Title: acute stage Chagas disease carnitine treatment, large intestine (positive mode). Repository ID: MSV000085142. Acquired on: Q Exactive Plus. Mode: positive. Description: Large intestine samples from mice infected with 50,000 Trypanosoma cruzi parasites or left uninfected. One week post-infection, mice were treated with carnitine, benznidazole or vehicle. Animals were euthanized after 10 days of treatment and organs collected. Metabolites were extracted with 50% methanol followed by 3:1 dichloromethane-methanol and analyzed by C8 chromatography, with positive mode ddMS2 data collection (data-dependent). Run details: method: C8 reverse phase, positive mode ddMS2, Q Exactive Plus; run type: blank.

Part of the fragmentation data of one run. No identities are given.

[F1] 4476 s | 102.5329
56.9655 (999), 59.0610 (46), 61.0079 (38), 70.0132 (341), 74.0602 (22), 74.0969 (23), 79.0183 (389), 88.0232 (24)

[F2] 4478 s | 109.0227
67.0548 (30), 67.9962 (22), 70.9422 (34), 74.9979 (29), 77.0015 (476), 82.0656 (44), 86.0067 (999), 88.9527 (29), 95.0120 (44), 98.0136 (42), 109.0225 (55)

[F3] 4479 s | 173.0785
56.9654 (134), 67.0548 (17), 72.9374 (35), 86.0967 (108), 90.9035 (408), 113.9638 (64), 121.0408 (40), 130.0465 (42), 131.9296 (447), 131.9740 (99), 149.9401 (338), 149.9850 (18), 154.9901 (35), 173.0783 (999)

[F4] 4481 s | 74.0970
56.0502 (496), 57.0341 (198), 57.0454 (27), 70.0656 (12), 74.0969 (999)

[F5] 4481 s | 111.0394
56.9654 (62), 60.0449 (41), 77.9992 (65), 78.9993 (170), 79.0183 (30), 87.0043 (129), 88.0046 (999), 97.0098 (207), 98.9613 (28), 99.0135 (41)

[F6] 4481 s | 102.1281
56.9654 (999), 61.0080 (81), 70.0131 (422), 79.0183 (523), 88.0233 (67), 102.1279 (130)

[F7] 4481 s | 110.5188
72.9375 (63), 77.9992 (547), 78.9993 (56), 87.0044 (999), 88.0045 (281), 90.9481 (41), 96.0097 (40), 97.0095 (53), 99.0141 (36)

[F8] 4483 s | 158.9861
56.9655 (101), 58.9611 (325), 76.9334 (555), 90.9769 (240), 94.9438 (146), 97.9916 (507), 116.0020 (353), 117.9596 (999), 117.9977 (87), 134.0123 (139), 135.9701 (146), 136.0079 (146), 139.0175 (87), 158.9858 (122)

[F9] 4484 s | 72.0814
53.0393 (17), 55.0186 (13), 55.0549 (349), 56.0501 (23), 57.0580 (112), 70.0657 (19), 72.0813 (999)

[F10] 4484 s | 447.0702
82.0655 (708), 131.9744 (558), 132.9580 (428), 155.9745 (351), 181.9893 (548), 197.9850 (389), 214.0165 (383), 215.9955 (302), 225.9794 (605), 226.0168 (353), 239.9960 (312), 285.9988 (583), 328.0110 (339), 346.0205 (999)

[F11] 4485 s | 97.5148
56.0502 (115), 56.9654 (999), 69.0453 (57), 70.0657 (77), 80.0499 (42)

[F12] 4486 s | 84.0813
55.0549 (17), 56.0502 (208), 67.0548 (19), 82.0653 (5), 84.0812 (999)

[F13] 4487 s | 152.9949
56.9655 (62), 70.9423 (731), 79.0547 (23), 83.0496 (67), 88.9527 (189), 89.0023 (51), 93.0702 (25), 111.9685 (999), 112.0180 (38), 112.0869 (24), 113.9639 (26), 129.9789 (135), 152.9947 (129)

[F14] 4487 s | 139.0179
56.9427 (41), 56.9654 (999), 69.9787 (127), 69.9828 (74), 72.9376 (37), 97.9915 (123), 113.9637 (70), 121.0760 (33)

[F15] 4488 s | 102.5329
56.9655 (999), 59.0611 (36), 61.0079 (42), 70.0131 (347), 73.0801 (26), 79.0183 (318), 88.0236 (49)

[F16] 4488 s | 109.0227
67.0546 (32), 67.9963 (29), 70.9422 (52), 74.9982 (25), 77.0015 (504), 82.0655 (45), 86.0067 (999), 88.9525 (36), 95.0119 (55), 98.0134 (35), 109.0225 (66)

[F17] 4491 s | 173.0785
56.9655 (103), 64.9778 (18), 72.9376 (46), 86.0969 (104), 90.9036 (450), 108.9140 (16), 113.9637 (61), 121.0411 (22), 129.0392 (19), 131.9298 (409), 131.9741 (103), 149.9402 (319), 154.9900 (41), 173.0785 (999)

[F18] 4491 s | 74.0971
56.0502 (534), 57.0342 (196), 57.0454 (37), 70.0656 (12), 74.0969 (999)

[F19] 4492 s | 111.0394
56.9654 (66), 60.0450 (37), 77.9992 (76), 78.9992 (145), 79.0181 (52), 83.0608 (27), 87.0044 (95), 88.0045 (999), 97.0097 (157)

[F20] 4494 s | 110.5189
60.0450 (26), 68.9938 (28), 72.9376 (59), 77.9992 (540), 78.9996 (50), 87.0044 (999), 88.0045 (257), 90.0085 (24), 90.9480 (52), 96.0095 (56), 97.0098 (47), 99.0133 (35)

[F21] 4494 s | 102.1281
56.9655 (999), 61.0080 (63), 70.0131 (461), 79.0184 (451), 88.0235 (76), 102.1281 (111)

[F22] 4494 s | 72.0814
53.0393 (15), 55.0185 (12), 55.0549 (365), 56.0502 (19), 57.0580 (106), 70.0656 (19), 72.0813 (999)

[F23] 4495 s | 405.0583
64.9779 (250), 69.0342 (139), 131.9744 (154), 132.9583 (176), 155.9742 (201), 173.9846 (999), 197.9849 (335), 215.9951 (899), 234.0050 (356), 276.0157 (820), 286.0000 (87), 341.2357 (216), 346.0218 (218), 382.0424 (87)

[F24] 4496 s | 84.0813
55.0549 (19), 56.0502 (218), 67.0548 (19), 82.0656 (5), 84.0812 (999)

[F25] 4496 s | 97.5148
56.0501 (96), 56.9655 (999), 69.0452 (42), 70.0656 (103), 70.8774 (27), 80.0499 (33)

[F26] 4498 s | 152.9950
56.9655 (65), 70.9423 (726), 83.0496 (60), 88.9527 (173), 89.0024 (54), 93.0702 (24), 111.9685 (999), 112.0181 (26), 112.0867 (21), 113.9638 (35), 129.9789 (154), 152.9948 (132)

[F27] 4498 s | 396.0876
62.9823 (149), 104.0082 (89), 104.9925 (318), 132.9868 (79), 144.0390 (75), 172.0339 (82), 216.0236 (346), 261.0437 (23), 286.0893 (23), 290.0583 (26), 336.0657 (999), 336.1065 (34), 337.1821 (25), 396.0872 (547)

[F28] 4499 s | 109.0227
67.0547 (31), 67.9963 (26), 70.9422 (39), 77.0015 (568), 82.0655 (48), 86.0067 (999), 88.9527 (30), 95.0119 (34), 98.0139 (33), 109.0226 (48)

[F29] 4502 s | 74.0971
56.0502 (522), 57.0342 (205), 57.0454 (37), 74.0969 (999)

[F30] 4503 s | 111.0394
56.9655 (69), 60.0449 (34), 77.9992 (46), 78.9994 (176), 79.0182 (30), 83.0604 (20), 87.0043 (119), 88.0046 (999), 97.0098 (188), 99.0135 (25)

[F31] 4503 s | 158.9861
56.9654 (84), 58.9611 (342), 76.9334 (539), 90.9769 (196), 94.9438 (121), 97.9915 (406), 115.0470 (81), 116.0019 (315), 117.9595 (999), 117.9975 (78), 134.0125 (105), 135.9702 (110), 136.0081 (106), 158.9859 (144)

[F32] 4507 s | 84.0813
55.0549 (13), 56.0502 (204), 57.0535 (5), 67.0548 (16), 69.0579 (5), 82.0655 (7), 84.0812 (999)

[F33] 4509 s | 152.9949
56.9655 (69), 70.9423 (696), 83.0496 (61), 88.9527 (192), 89.0023 (44), 93.0698 (21), 110.0353 (23), 111.9684 (999), 112.0179 (28), 113.9639 (26), 129.9788 (158), 152.9947 (147)

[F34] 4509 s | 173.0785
56.9654 (119), 72.9376 (50), 86.0967 (128), 90.9035 (421), 97.9917 (24), 113.9637 (76), 121.0410 (23), 130.0464 (57), 130.0645 (25), 131.9297 (418), 131.9745 (124), 149.9402 (372), 154.9903 (23), 173.0784 (999)

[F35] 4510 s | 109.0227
67.0547 (23), 67.9963 (22), 70.9422 (36), 77.0015 (572), 82.0655 (43), 86.0067 (999), 88.9528 (24), 95.0120 (42), 98.0136 (30), 109.0225 (62)

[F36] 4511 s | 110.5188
56.9652 (28), 69.9640 (43), 72.9375 (66), 77.9992 (492), 78.9993 (56), 87.0044 (999), 88.0045 (290), 90.9476 (27), 96.0095 (43), 97.0096 (56)

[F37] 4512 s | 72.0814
53.0393 (15), 55.0185 (14), 55.0549 (357), 56.0501 (24), 57.0580 (121), 70.0657 (14), 72.0813 (999)

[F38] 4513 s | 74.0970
56.0502 (493), 57.0341 (198), 57.0453 (34), 70.0656 (10), 74.0969 (999)

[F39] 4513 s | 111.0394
56.9654 (56), 60.0450 (25), 77.9994 (64), 78.9992 (129), 79.0182 (31), 87.0043 (112), 88.0045 (999), 97.0096 (171), 99.0134 (30)

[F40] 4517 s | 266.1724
55.0550 (42), 56.9654 (153), 57.0708 (36), 64.9779 (43), 72.9375 (56), 81.0700 (37), 84.9601 (41), 90.9478 (35), 113.9637 (39), 134.0322 (77), 155.9738 (60), 243.0889 (103), 261.0644 (48), 266.1725 (999)

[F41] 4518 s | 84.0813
55.0549 (18), 56.0501 (211), 67.0547 (13), 69.0579 (5), 84.0811 (999)

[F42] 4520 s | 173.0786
56.9655 (151), 72.9375 (50), 86.0967 (153), 90.9035 (444), 97.9916 (17), 108.9137 (23), 113.9635 (71), 130.0467 (69), 130.0642 (24), 131.9297 (458), 131.9743 (124), 132.1019 (18), 149.9402 (325), 173.0783 (999)

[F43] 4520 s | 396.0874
62.9823 (220), 104.0081 (106), 104.9925 (356), 132.9870 (116), 144.0394 (112), 172.0341 (40), 216.0238 (373), 268.0786 (27), 286.0882 (29), 290.0587 (33), 326.0606 (24), 335.1611 (25), 336.0654 (999), 396.0859 (511)

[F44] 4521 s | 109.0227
67.0547 (22), 67.9962 (30), 70.9423 (41), 74.9980 (23), 77.0015 (502), 82.0655 (36), 86.0067 (999), 88.9525 (32), 95.0120 (45), 98.0137 (37), 109.0224 (54)

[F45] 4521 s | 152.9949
56.9654 (68), 70.9423 (748), 79.0546 (24), 83.0495 (65), 88.9527 (186), 89.0023 (49), 111.9684 (999), 112.0175 (24), 113.9637 (25), 129.9788 (151), 152.9947 (152)

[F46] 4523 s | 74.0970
56.0502 (554), 57.0342 (218), 57.0454 (34), 70.0656 (14), 74.0969 (999)

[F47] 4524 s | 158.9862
56.9655 (96), 58.9612 (334), 76.9334 (513), 90.9770 (213), 94.9438 (162), 97.9916 (430), 115.0467 (114), 116.0020 (331), 117.9596 (999), 117.9975 (94), 134.0125 (125), 135.9701 (104), 136.0081 (132), 158.9859 (108)

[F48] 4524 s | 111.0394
56.9655 (64), 60.0450 (34), 77.9991 (47), 78.9992 (157), 79.0182 (49), 87.0044 (118), 88.0045 (999), 90.0081 (28), 97.0097 (201), 99.0137 (43)

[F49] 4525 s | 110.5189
56.9654 (27), 72.9376 (70), 77.9992 (534), 78.9994 (43), 87.0044 (999), 88.0045 (257), 90.0077 (26), 90.9479 (43), 96.0096 (52), 97.0098 (62), 99.0137 (43)

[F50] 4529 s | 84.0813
55.0549 (15), 56.0502 (195), 57.0535 (5), 67.0548 (17), 82.0655 (6), 84.0812 (999)

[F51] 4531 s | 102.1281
56.9654 (999), 61.0079 (106), 70.0131 (430), 79.0183 (461), 88.0235 (82), 102.1279 (123)

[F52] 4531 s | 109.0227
67.9960 (33), 70.9423 (37), 77.0015 (503), 82.0656 (40), 86.0067 (999), 88.9525 (32), 95.0119 (59), 109.0224 (59)

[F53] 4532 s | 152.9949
56.9655 (64), 70.9423 (716), 83.0494 (61), 88.9527 (184), 89.0023 (55), 93.0699 (23), 111.9685 (999), 112.0178 (24), 112.0869 (20), 113.9639 (36), 129.9789 (150), 152.9946 (123)

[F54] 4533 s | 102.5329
56.9654 (999), 58.0656 (22), 59.0611 (30), 61.0078 (74), 70.0131 (301), 74.0968 (29), 79.0183 (361), 88.0236 (21)

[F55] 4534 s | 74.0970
56.0501 (527), 57.0341 (204), 57.0454 (36), 70.0656 (14), 74.0969 (999)

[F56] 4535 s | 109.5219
72.9376 (47), 77.9992 (514), 86.0067 (31), 87.0044 (999), 90.9480 (25), 96.0096 (41)

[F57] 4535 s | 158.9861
56.9654 (109), 58.9611 (374), 76.9334 (548), 90.9769 (196), 94.9439 (114), 97.9916 (415), 115.0472 (77), 116.0019 (345), 117.9595 (999), 117.9974 (91), 134.0123 (120), 135.9699 (110), 136.0080 (127), 158.9857 (142)

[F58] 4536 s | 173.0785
56.9654 (139), 69.0703 (19), 72.9374 (39), 86.0967 (118), 90.9035 (454), 113.9636 (64), 121.0408 (18), 130.0460 (21), 130.0642 (23), 131.0857 (18), 131.9296 (447), 131.9743 (108), 149.9401 (337), 173.0783 (999)

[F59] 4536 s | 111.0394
56.9654 (57), 77.9992 (65), 78.9993 (172), 79.0183 (32), 87.0044 (121), 88.0045 (999), 97.0098 (159)

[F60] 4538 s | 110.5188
72.9376 (63), 77.9992 (523), 78.9993 (58), 87.0044 (999), 88.0046 (321), 90.9480 (44), 96.0095 (52), 97.0096 (64), 99.0136 (33)

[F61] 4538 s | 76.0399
58.0294 (159), 58.0657 (999), 58.9956 (35), 59.0372 (643), 76.0397 (830)

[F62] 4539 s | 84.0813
55.0549 (17), 56.0501 (205), 67.0548 (16), 82.0655 (5), 84.0811 (999)

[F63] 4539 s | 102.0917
56.9654 (999), 61.0079 (77), 70.0131 (389), 79.0183 (434), 88.0234 (73), 102.0916 (66)

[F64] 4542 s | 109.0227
67.0547 (24), 67.9963 (22), 70.9422 (39), 74.9981 (23), 77.0016 (544), 82.0655 (45), 86.0067 (999), 88.9526 (33), 95.0119 (34), 98.0140 (29), 109.0224 (59)

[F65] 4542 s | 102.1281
56.9654 (999), 61.0079 (78), 70.0131 (396), 79.0183 (400), 88.0235 (48), 102.1280 (99)

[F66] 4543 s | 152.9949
56.9655 (66), 70.9423 (735), 79.0546 (23), 83.0496 (47), 88.9527 (171), 89.0023 (57), 111.9685 (999), 112.0176 (33), 113.9638 (28), 129.9789 (140), 152.9947 (127)

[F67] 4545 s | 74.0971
56.0502 (502), 57.0342 (191), 57.0454 (33), 74.0969 (999)

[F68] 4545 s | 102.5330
56.9654 (999), 59.0609 (42), 61.0080 (25), 70.0130 (277), 79.0183 (413)

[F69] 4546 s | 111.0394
56.9655 (69), 60.0451 (37), 77.9993 (84), 78.9993 (159), 79.0184 (41), 87.0045 (125), 88.0046 (999), 97.0098 (212)

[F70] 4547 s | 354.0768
62.9823 (118), 64.9779 (25), 72.0813 (86), 95.0859 (36), 104.0085 (100), 104.9925 (206), 132.9872 (861), 146.0189 (52), 172.0350 (30), 216.0240 (175), 226.0689 (50), 244.0784 (414), 336.0652 (251), 354.0767 (999)

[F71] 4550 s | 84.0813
55.0549 (17), 56.0501 (202), 67.0547 (14), 82.0655 (5), 84.0811 (999)

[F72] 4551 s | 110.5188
72.9376 (68), 77.9992 (591), 78.9994 (39), 87.0044 (999), 88.0045 (347), 90.9480 (42), 96.0097 (29), 97.0095 (52), 99.0137 (40)

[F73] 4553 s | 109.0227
67.0547 (23), 70.9422 (42), 77.0015 (505), 82.0657 (46), 86.0067 (999), 88.9526 (41), 89.0088 (25), 95.0118 (58), 98.0136 (28), 109.0223 (43)

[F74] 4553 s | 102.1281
56.9655 (999), 61.0079 (95), 70.0131 (416), 79.0183 (514), 88.0235 (60), 102.1279 (132)

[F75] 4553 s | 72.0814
53.0393 (17), 55.0185 (11), 55.0549 (333), 56.0501 (20), 57.0579 (104), 70.0657 (16), 72.0813 (999)

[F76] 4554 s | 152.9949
56.9655 (70), 70.9423 (747), 81.0702 (21), 83.0496 (65), 88.9527 (175), 89.0024 (47), 93.0701 (23), 110.0354 (21), 111.9684 (999), 112.0180 (27), 112.0870 (21), 113.9638 (26), 129.9788 (160), 152.9947 (117)

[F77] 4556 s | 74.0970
56.0501 (522), 57.0341 (201), 57.0453 (39), 70.0656 (10), 74.0969 (999)

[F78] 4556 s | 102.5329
56.9654 (999), 61.0078 (39), 70.0131 (384), 79.0183 (431), 88.0235 (37)

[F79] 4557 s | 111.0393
56.9653 (69), 60.0449 (26), 77.9992 (69), 78.9993 (186), 79.0183 (62), 87.0043 (122), 88.0045 (999), 97.0097 (206), 99.0133 (45)

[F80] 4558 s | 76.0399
56.0501 (31), 58.0294 (129), 58.0658 (999), 59.0372 (544), 76.0398 (857)

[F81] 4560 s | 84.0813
55.0549 (18), 56.0502 (210), 57.0535 (6), 67.0548 (17), 84.0812 (999)

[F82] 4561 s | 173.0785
56.9654 (130), 72.9374 (20), 86.0968 (94), 90.9036 (400), 97.9914 (17), 113.9637 (55), 130.0457 (34), 130.0641 (22), 131.9297 (448), 131.9746 (117), 132.1020 (20), 149.9402 (304), 154.9900 (21), 173.0784 (999)

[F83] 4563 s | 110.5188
68.9938 (24), 72.9376 (50), 77.9992 (575), 78.9993 (58), 87.0044 (999), 88.0045 (259), 90.9481 (47), 96.0097 (41), 97.0099 (54), 99.0131 (31)

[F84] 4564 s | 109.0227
67.0548 (28), 67.9963 (20), 70.9423 (36), 77.0015 (543), 82.0654 (51), 86.0067 (999), 87.0043 (32), 88.9527 (34), 95.0119 (35), 98.0140 (26), 109.0225 (52)

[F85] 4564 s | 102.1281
56.9654 (999), 61.0079 (88), 70.0131 (407), 79.0183 (411), 84.0811 (21), 88.0234 (100), 102.1280 (144)

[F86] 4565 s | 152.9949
56.9655 (61), 70.9423 (702), 83.0496 (53), 88.9527 (187), 89.0023 (43), 93.0702 (22), 111.9685 (999), 112.0180 (29), 113.9639 (26), 129.9789 (138), 152.9947 (124)

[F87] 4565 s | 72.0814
53.0393 (16), 55.0185 (13), 55.0549 (347), 56.0501 (21), 57.0580 (110), 70.0656 (19), 72.0813 (999)

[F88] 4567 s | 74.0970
56.0502 (499), 57.0342 (200), 57.0454 (35), 70.0657 (13), 74.0969 (999)

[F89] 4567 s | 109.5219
72.9375 (48), 77.9992 (536), 86.0068 (36), 87.0044 (999), 90.9480 (29), 96.0095 (47)

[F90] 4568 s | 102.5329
56.9654 (999), 59.0611 (43), 61.0080 (45), 70.0130 (417), 74.0972 (25), 79.0183 (411), 88.0236 (91)

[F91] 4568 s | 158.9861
56.9654 (96), 58.9611 (340), 76.9334 (587), 90.9769 (220), 94.9438 (138), 97.9916 (425), 115.0469 (82), 116.0019 (330), 117.9595 (999), 117.9972 (88), 134.0123 (107), 135.9701 (110), 136.0079 (106), 158.9858 (108)
